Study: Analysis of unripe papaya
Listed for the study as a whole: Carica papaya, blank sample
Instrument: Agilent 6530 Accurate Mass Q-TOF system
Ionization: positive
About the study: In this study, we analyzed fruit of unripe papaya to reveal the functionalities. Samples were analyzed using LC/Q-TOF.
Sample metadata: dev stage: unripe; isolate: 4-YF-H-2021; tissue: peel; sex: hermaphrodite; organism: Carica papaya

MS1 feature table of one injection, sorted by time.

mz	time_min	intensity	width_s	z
99.968	11.76	1.4e3	39	-
114.983	11.76	1.6e3	30	-
199.999	11.77	2.1e3	25	-
142.962	11.77	1.8e3	37	-
113.963	11.79	1.6e3	17	-
140.954	11.80	2.7e3	63	-
463.975	11.81	1.5e3	10	-
154.968	11.82	1.2e3	2	-
186.963	11.83	1.5e3	8	-
143.960	11.83	1.5e3	6	-
98.976	11.84	1.3e3	14	-
959.964	11.85	1.9e3	20	-
694.140	11.85	1.4e3	16	-
150.043	11.86	1.2e3	1	-
114.981	11.87	1.5e3	6	-
505.001	11.87	1.2e3	16	-
463.975	11.89	1.6e3	19	-
331.103	11.89	1.4e3	12	-
91.055	11.89	1.3e3	24	-
131.931	11.90	1.2e3	13	-
383.011	11.90	2.3e3	25	-
159.968	11.91	1.2e3	8	-
134.062	11.92	1.5e3	18	-
170.045	11.93	1.5e3	14	-
100.934	11.93	1.2e3	2	-
121.139	11.94	1.6e3	18	-
186.963	11.94	1.3e3	6	-
170.044	11.95	1.5e3	14	-
130.925	11.95	1.4e3	22	-
169.050	11.95	3.0e3	20	-
154.967	11.95	1.3e3	7	-
130.966	11.97	1.9e3	15	-
204.984	11.98	1.4e3	3	-
140.954	11.99	2.7e3	12	-
143.960	12.00	1.8e3	12	-
168.152	12.00	1.2e3	4	-
331.104	12.00	1.2e3	9	-
59.050	12.01	1.2e3	1	-
98.980	12.01	1.2e3	5	-
504.999	12.02	1.2e3	3	-
130.965	12.03	2.2e3	56	-
150.045	12.03	1.1e3	7	-
315.108	12.06	2.0e3	29	-
98.978	12.07	1.2e3	4	-
189.965	12.08	1.3e3	5	-
315.111	12.09	1.4e3	2	-
98.974	12.12	1.3e3	2	-
114.982	12.12	1.6e3	12	-
150.044	12.12	1.3e3	4	-
186.962	12.13	1.5e3	4	-
189.965	12.13	1.3e3	2	-
99.968	12.14	1.5e3	26	-
959.965	12.14	2.0e3	8	-
237.978	12.14	1.3e3	9	-
249.995	12.15	2.8e3	34	-
121.139	12.15	1.5e3	3	-
154.964	12.15	1.4e3	3	-
98.977	12.15	1.1e3	2	-
131.929	12.16	1.4e3	14	-
126.964	12.17	1.1e3	6	-
113.961	12.22	1.3e3	4	-
112.958	12.24	1.6e3	25	-
98.977	12.24	1.2e3	6	-
99.926	12.25	1.5e3	15	-
204.982	12.25	1.3e3	17	-
152.054	12.26	1.4e3	4	-
330.102	12.27	1.4e3	4	-
158.000	12.27	2.2e3	31	-
139.965	12.28	1.5e3	19	-
237.978	12.29	1.3e3	2	-
100.933	12.29	1.2e3	5	-
199.999	12.30	1.9e3	65	-
182.984	12.31	2.5e3	2	-
204.984	12.31	1.4e3	3	-
121.138	12.32	1.7e3	8	-
176.028	12.32	1.3e3	16	-
172.971	12.32	1.1e3	3	-
154.966	12.33	1.2e3	9	-
191.952	12.34	2.2e3	3	-
186.964	12.37	1.1e3	6	-
204.981	12.39	1.4e3	5	-
182.982	12.40	2.8e3	25	-
114.982	12.40	1.7e3	18	-
139.965	12.40	1.2e3	2	-
130.925	12.41	1.7e3	41	-
100.934	12.41	1.3e3	4	-
142.963	12.42	1.7e3	14	-
98.978	12.44	1.2e3	4	-
131.929	12.45	1.7e3	9	-
140.955	12.46	2.6e3	28	-
237.978	12.46	1.4e3	14	-
959.964	12.47	1.6e3	14	-
59.050	12.48	1.1e3	7	-
116.053	12.49	2.5e3	12	-
143.959	12.49	1.6e3	36	-
150.045	12.49	1.6e3	5	-
114.982	12.49	1.4e3	6	-
99.925	12.50	1.3e3	12	-
959.965	12.50	1.8e3	21	-
204.983	12.51	1.4e3	23	-
